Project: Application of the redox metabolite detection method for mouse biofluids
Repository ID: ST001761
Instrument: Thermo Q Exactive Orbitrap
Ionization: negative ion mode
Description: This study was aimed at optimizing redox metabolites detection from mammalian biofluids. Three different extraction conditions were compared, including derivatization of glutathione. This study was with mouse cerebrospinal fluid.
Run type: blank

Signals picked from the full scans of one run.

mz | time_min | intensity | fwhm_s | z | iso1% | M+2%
270.101 | 1.79 | 3.1e4 | 10 | - | - | -
101.062 | 1.79 | 2.9e5 | 10 | - | - | -
89.025 | 1.79 | 2.9e5 | 10 | - | - | -
170.084 | 1.79 | 2.7e5 | 10 | - | - | -
124.946 | 1.79 | 2.7e5 | 10 | - | - | -
316.893 | 1.79 | 6.3e4 | 16 | - | - | -
107.051 | 1.79 | 4.2e4 | 7 | - | - | -
81.047 | 1.79 | 3.6e4 | 30 | - | - | -
365.180 | 1.79 | 3.5e4 | 15 | - | - | -
134.896 | 1.82 | 2.8e5 | 34 | - | - | -
328.159 | 1.82 | 2.8e5 | 16 | - | - | -
208.100 | 1.82 | 5.1e4 | 7 | - | - | -
197.156 | 1.82 | 4.6e4 | 6 | - | - | -
339.175 | 1.82 | 4.2e4 | 16 | - | - | -
183.141 | 1.82 | 3.5e4 | 7 | - | - | -
108.047 | 1.82 | 3.3e4 | 16 | - | - | -
233.193 | 1.82 | 3.1e4 | 4 | - | - | -
187.099 | 1.82 | 3.1e4 | 6 | - | - | -
80.966 | 1.84 | 1.3e5 | 93 | - | - | -
213.079 | 1.84 | 6.2e4 | 22 | - | - | -
309.148 | 1.84 | 5.0e4 | 6 | - | - | -
181.089 | 1.84 | 3.4e4 | 7 | - | - | -
367.362 | 1.84 | 3.2e4 | 16 | - | - | -
93.002 | 1.84 | 3.2e4 | 6 | - | - | -
218.132 | 1.84 | 3.0e4 | 7 | - | - | -
244.988 | 1.84 | 2.9e4 | 9 | - | - | -
196.063 | 1.84 | 2.9e4 | 7 | - | - | -
288.021 | 1.86 | 3.8e4 | 16 | - | - | -
152.073 | 1.87 | 3.9e5 | 10 | 1 | 10 | -
220.181 | 1.87 | 3.8e5 | 7 | - | - | -
330.175 | 1.87 | 3.8e5 | 16 | - | - | -
307.169 | 1.87 | 3.7e5 | 16 | 1 | 20 | -
233.157 | 1.87 | 3.3e5 | 16 | 1 | 16 | -
311.172 | 1.87 | 3.1e5 | 18 | - | - | -
325.188 | 1.87 | 3.0e5 | 16 | 1 | 22 | -
129.093 | 1.87 | 3.0e5 | 10 | - | - | -
235.173 | 1.87 | 2.8e5 | 18 | - | - | -
239.062 | 1.87 | 2.7e5 | 9 | - | - | -
265.150 | 1.87 | 2.5e5 | 16 | - | - | -
206.049 | 1.87 | 2.3e5 | 79 | - | - | -
297.050 | 1.87 | 2.2e5 | 16 | - | - | -
475.261 | 1.87 | 2.1e5 | 16 | - | - | -
223.111 | 1.87 | 1.9e5 | 16 | - | - | -
339.204 | 1.87 | 1.8e5 | 16 | - | - | -
226.111 | 1.87 | 1.7e5 | 81 | - | - | -
316.144 | 1.87 | 1.5e5 | 16 | - | - | -
242.106 | 1.87 | 1.3e5 | 24 | - | - | -
276.127 | 1.87 | 1.2e5 | 18 | - | - | -
371.071 | 1.87 | 1.1e5 | 24 | - | - | -
259.109 | 1.87 | 9.8e4 | 16 | - | - | -
448.217 | 1.87 | 9.4e4 | 16 | 1 | 26 | -
227.095 | 1.87 | 9.1e4 | 16 | - | - | -
228.207 | 1.87 | 8.7e4 | 16 | - | - | -
300.148 | 1.87 | 8.2e4 | 18 | - | - | -
272.886 | 1.87 | 8.1e4 | 18 | - | - | -
178.097 | 1.87 | 7.4e4 | 15 | - | - | -
328.020 | 1.87 | 7.2e4 | 16 | - | - | -
342.175 | 1.87 | 6.8e4 | 10 | 1 | 15 | -
321.110 | 1.87 | 6.6e4 | 16 | - | - | -
327.175 | 1.87 | 6.2e4 | 18 | 1 | 35 | -
189.098 | 1.87 | 6.1e4 | 13 | - | - | -
298.133 | 1.87 | 5.7e4 | 16 | - | - | -
223.136 | 1.87 | 5.5e4 | 16 | - | - | -
244.136 | 1.87 | 5.5e4 | 10 | - | - | -
185.120 | 1.87 | 4.9e4 | 9 | - | - | -
404.212 | 1.87 | 4.8e4 | 10 | - | - | -
269.106 | 1.87 | 4.6e4 | 16 | - | - | -
312.149 | 1.87 | 4.5e4 | 16 | - | - | -
348.185 | 1.87 | 4.4e4 | 16 | - | - | -
396.030 | 1.87 | 4.3e4 | 6 | - | - | -
390.160 | 1.87 | 4.2e4 | 9 | - | - | -
311.117 | 1.87 | 4.0e4 | 16 | - | - | -
326.128 | 1.87 | 3.6e4 | 15 | - | - | -
351.196 | 1.87 | 3.4e4 | 10 | - | - | -
229.074 | 1.87 | 3.4e4 | 6 | - | - | -
282.137 | 1.87 | 3.3e4 | 10 | - | - | -
411.093 | 1.87 | 3.2e4 | 9 | - | - | -
257.242 | 1.87 | 3.2e4 | 4 | - | - | -
314.143 | 1.87 | 3.1e4 | 9 | - | - | -
318.159 | 1.87 | 3.0e4 | 16 | - | - | -
272.132 | 1.87 | 2.9e4 | 6 | - | - | -
241.058 | 1.87 | 2.9e4 | 7 | - | - | -
269.026 | 1.87 | 2.9e4 | 10 | - | - | -
224.030 | 1.87 | 2.9e4 | 9 | - | - | -
241.111 | 1.87 | 2.8e4 | 4 | - | - | -
402.181 | 1.87 | 2.8e4 | 9 | - | - | -
239.153 | 1.89 | 1.2e5 | 6 | - | - | -
397.203 | 1.89 | 2.9e5 | 16 | 1 | 22 | -
279.236 | 1.89 | 2.0e5 | 18 | - | - | -
258.116 | 1.89 | 2.0e5 | 16 | - | - | -
76.971 | 1.89 | 1.7e5 | 52 | - | - | -
377.146 | 1.89 | 1.4e5 | 16 | - | - | -
313.081 | 1.89 | 1.1e5 | 7 | 1 | 23 | 21
300.123 | 1.89 | 1.0e5 | 16 | - | - | -
314.164 | 1.89 | 8.6e4 | 16 | - | - | -
236.143 | 1.89 | 6.5e4 | 16 | - | - | -
224.086 | 1.89 | 6.2e4 | 80 | - | - | -
265.166 | 1.89 | 5.4e4 | 16 | - | - | -
240.127 | 1.89 | 4.7e4 | 16 | - | - | -
149.062 | 1.89 | 4.5e4 | 75 | - | - | -
